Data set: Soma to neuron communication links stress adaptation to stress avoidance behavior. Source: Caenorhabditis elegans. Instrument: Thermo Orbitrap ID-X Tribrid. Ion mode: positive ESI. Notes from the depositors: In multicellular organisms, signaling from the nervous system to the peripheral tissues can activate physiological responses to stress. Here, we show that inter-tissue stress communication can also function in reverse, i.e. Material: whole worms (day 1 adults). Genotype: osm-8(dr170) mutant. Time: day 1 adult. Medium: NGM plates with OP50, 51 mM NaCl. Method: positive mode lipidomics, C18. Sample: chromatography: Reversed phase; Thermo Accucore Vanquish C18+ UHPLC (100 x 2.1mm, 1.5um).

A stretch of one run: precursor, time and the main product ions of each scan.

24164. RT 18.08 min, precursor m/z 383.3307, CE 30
# top, 60-100%
383.3304
# mid, 5-25%
88.1121, 58.0221, 58.8972

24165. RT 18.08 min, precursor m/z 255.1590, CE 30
# top, 60-100%
180.8978, 136.6887, 194.0081

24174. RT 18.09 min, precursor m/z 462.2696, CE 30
# top, 60-100%
88.1119
# high, 25-60%
102.1278, 59.0605, 181.9509

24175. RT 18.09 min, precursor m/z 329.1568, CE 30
# top, 60-100%
69.7963, 75.8790, 141.0895, 59.0603, 105.6177, 168.4431, 50.8075, 71.7359, 68.2190

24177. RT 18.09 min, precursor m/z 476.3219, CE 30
# top, 60-100%
88.1122, 59.0601
# high, 25-60%
191.0229, 269.7724, 461.9962

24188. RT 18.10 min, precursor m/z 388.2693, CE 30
# top, 60-100%
88.1120
# mid, 5-25%
63.9665, 70.8071, 149.9387, 209.5848, 178.7260, 51.2034, 52.6362

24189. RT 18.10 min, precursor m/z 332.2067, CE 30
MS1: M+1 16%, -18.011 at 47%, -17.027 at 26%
# top, 60-100%
88.1120, 174.3238, 249.6537, 66.2920, 54.6582, 99.2326, 74.9876, 58.5876
# high, 25-60%
51.9473, 95.6981

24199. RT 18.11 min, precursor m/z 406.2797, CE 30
# top, 60-100%
88.1120
# high, 25-60%
211.9725, 55.1892, 147.0993, 55.7675, 69.1288

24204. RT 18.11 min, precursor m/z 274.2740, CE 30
# top, 60-100%
274.2741
# mid, 5-25%
239.1275, 53.8624, 56.5759, 224.2763, 187.5714

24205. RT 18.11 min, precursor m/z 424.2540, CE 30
# top, 60-100%
89.0595, 88.1122, 133.0854, 239.1486, 272.2949, 234.8838, 327.0069

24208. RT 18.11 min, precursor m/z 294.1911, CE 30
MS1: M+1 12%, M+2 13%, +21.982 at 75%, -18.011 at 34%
# top, 60-100%
70.6162, 74.0171

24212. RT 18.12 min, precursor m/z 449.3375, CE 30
# top, 60-100%
59.0602
# high, 25-60%
88.1120
# mid, 5-25%
259.7643, 399.7679

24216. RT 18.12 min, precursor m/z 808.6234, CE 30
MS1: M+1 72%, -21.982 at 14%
# top, 60-100%
808.6249
# high, 25-60%
776.5992
# mid, 5-25%
184.0737, 777.6085, 367.1220, 264.1216, 276.1121, 664.3475, 171.0443, 402.7477
# low, 0-5%
250.1088

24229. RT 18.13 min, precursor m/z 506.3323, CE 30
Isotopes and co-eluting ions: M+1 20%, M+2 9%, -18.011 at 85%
# top, 60-100%
88.1117
# mid, 5-25%
174.2094, 101.0916, 99.0444

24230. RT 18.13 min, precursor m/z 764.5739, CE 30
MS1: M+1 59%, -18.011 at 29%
# top, 60-100%
102.1274
# mid, 5-25%
187.1049, 149.8479, 177.0965

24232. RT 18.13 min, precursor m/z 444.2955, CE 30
# top, 60-100%
88.1120
# high, 25-60%
102.1273, 100.0844
# mid, 5-25%
73.0319

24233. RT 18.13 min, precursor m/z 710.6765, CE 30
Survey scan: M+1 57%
# top, 60-100%
116.7749, 625.0536, 296.8754, 325.5727, 513.8783, 111.6267, 106.6480

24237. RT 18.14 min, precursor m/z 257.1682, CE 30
# top, 60-100%
257.1674
# mid, 5-25%
97.0638, 82.8752

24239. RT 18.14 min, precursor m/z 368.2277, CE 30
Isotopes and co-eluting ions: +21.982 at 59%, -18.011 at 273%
# top, 60-100%
65.6479, 100.1823, 93.0545, 115.7320, 67.6044, 81.6077, 126.7255, 198.0402

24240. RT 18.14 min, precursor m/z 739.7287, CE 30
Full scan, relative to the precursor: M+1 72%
# top, 60-100%
88.1120
# high, 25-60%
83.4908
# mid, 5-25%
469.9532

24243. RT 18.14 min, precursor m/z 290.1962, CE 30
# top, 60-100%
169.0862
# high, 25-60%
227.1264, 242.2501, 59.9166, 56.9093, 59.9746

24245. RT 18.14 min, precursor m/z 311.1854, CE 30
# top, 60-100%
62.4567, 281.2484

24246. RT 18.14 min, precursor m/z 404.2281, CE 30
# top, 60-100%
88.1115
# mid, 5-25%
92.3826, 115.8265, 248.7057, 64.0403, 206.8990, 131.5316, 50.4435

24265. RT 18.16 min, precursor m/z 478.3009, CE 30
# top, 60-100%
88.1119
# low, 0-5%
59.0606, 455.4284, 216.1378

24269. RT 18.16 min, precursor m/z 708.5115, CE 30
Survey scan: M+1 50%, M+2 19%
# top, 60-100%
551.3305, 495.2628, 607.3922
# mid, 5-25%
663.4489, 647.9924, 608.3981, 437.1657, 270.7999, 150.8734

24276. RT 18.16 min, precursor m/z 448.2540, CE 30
# top, 60-100%
88.1118
# mid, 5-25%
102.1270, 285.6225, 59.7928

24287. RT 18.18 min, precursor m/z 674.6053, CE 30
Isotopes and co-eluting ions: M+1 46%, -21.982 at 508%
# top, 60-100%
674.6108
# mid, 5-25%
71.1052, 350.1777, 513.2913

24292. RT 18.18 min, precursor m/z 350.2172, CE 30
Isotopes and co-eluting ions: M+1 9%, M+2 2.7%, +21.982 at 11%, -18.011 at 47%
# top, 60-100%
58.3095, 87.5853, 82.7209, 72.8353, 277.1325, 269.8937, 107.5769, 102.6149

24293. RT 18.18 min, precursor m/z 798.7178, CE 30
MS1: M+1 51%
# top, 60-100%
184.0740
# high, 25-60%
137.8172, 127.1044, 146.1650

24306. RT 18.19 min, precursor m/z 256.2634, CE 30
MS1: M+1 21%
# top, 60-100%
256.2635
# mid, 5-25%
185.0336, 224.9140, 71.0166

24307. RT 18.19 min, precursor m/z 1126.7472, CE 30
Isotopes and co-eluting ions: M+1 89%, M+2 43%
# top, 60-100%
119.0856
# mid, 5-25%
338.6627, 134.0742, 421.6683

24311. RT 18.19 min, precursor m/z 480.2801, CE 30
# top, 60-100%
88.1119
# high, 25-60%
89.1152
# mid, 5-25%
252.1641, 186.9655, 162.1335

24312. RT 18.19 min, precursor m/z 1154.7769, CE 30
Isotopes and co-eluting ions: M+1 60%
# top, 60-100%
312.5791, 435.1606, 285.8629, 207.7034

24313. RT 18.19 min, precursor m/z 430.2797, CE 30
# top, 60-100%
88.1117
# high, 25-60%
102.1280
# mid, 5-25%
110.8399, 200.4502, 73.3900, 63.9574, 53.5411, 92.4501, 65.5275

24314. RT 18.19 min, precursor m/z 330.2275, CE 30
# top, 60-100%
88.1122

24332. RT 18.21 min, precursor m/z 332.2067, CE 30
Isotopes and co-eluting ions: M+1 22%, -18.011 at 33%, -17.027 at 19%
# top, 60-100%
88.1122
# high, 25-60%
128.1685, 171.1012, 198.7847

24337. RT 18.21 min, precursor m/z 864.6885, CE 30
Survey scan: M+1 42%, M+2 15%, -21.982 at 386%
# top, 60-100%
864.6885
# mid, 5-25%
184.0731
# low, 0-5%
96.0767, 343.8533, 251.8816, 310.8361, 191.9297, 108.9887

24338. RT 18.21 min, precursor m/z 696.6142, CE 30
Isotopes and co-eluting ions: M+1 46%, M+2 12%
# top, 60-100%
88.1118
# high, 25-60%
181.4394, 412.7791, 146.6368

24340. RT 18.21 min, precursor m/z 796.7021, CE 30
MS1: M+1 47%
# top, 60-100%
622.2634, 184.0731, 128.9724, 97.9314, 138.1353, 760.6445, 114.9704

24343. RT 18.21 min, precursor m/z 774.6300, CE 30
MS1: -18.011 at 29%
# top, 60-100%
635.5980, 184.0732
# high, 25-60%
133.0854, 196.0922, 200.9421, 245.2616, 306.9159

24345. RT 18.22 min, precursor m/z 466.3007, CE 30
# top, 60-100%
88.1118
# high, 25-60%
74.0966, 55.9241, 169.2060

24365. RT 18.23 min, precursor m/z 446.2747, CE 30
# top, 60-100%
88.1120
# high, 25-60%
102.1277
# mid, 5-25%
133.3941, 51.6665, 125.3242

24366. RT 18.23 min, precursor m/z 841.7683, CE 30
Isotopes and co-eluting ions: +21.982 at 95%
# top, 60-100%
250.2546
# high, 25-60%
184.0741, 322.3901
# mid, 5-25%
278.3330

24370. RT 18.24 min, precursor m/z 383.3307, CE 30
# top, 60-100%
383.3324
# high, 25-60%
88.1116
# mid, 5-25%
102.1271, 166.7929, 167.1002

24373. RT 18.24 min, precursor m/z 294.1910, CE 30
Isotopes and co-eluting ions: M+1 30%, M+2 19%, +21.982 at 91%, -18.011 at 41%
# top, 60-100%
221.1180, 72.8248, 169.6780, 53.3556, 64.6861, 64.2655, 204.3952, 68.3348

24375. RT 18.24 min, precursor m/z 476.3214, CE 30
# top, 60-100%
88.1118
# high, 25-60%
102.1281
# mid, 5-25%
74.0965, 59.0602

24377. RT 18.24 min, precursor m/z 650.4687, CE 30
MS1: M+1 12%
# top, 60-100%
650.4683
# mid, 5-25%
443.2981
# low, 0-5%
444.3005, 442.2943, 349.1835, 348.1803, 594.4074, 147.1171, 292.1172, 350.1840, 593.4054, 347.1768, 190.1678, 441.2942, 88.1116, 387.2332, 148.1202, 291.1167, 386.2327, 266.2500, 388.2337, 638.4669

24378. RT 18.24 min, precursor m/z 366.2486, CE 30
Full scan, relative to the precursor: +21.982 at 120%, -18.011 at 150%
# top, 60-100%
81.1111, 323.4449, 164.8278

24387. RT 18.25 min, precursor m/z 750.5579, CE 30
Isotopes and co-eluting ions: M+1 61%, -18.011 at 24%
# top, 60-100%
88.1119
# low, 0-5%
448.3485, 102.1274, 750.5638

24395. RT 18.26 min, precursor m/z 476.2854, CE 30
# top, 60-100%
88.1119
# high, 25-60%
102.1277, 74.0963
# mid, 5-25%
216.4460, 240.7011, 80.1813, 77.6817

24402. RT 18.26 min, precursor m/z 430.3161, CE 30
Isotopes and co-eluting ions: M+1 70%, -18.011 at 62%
# top, 60-100%
88.1119
# high, 25-60%
102.1278
# mid, 5-25%
102.9215, 96.9349
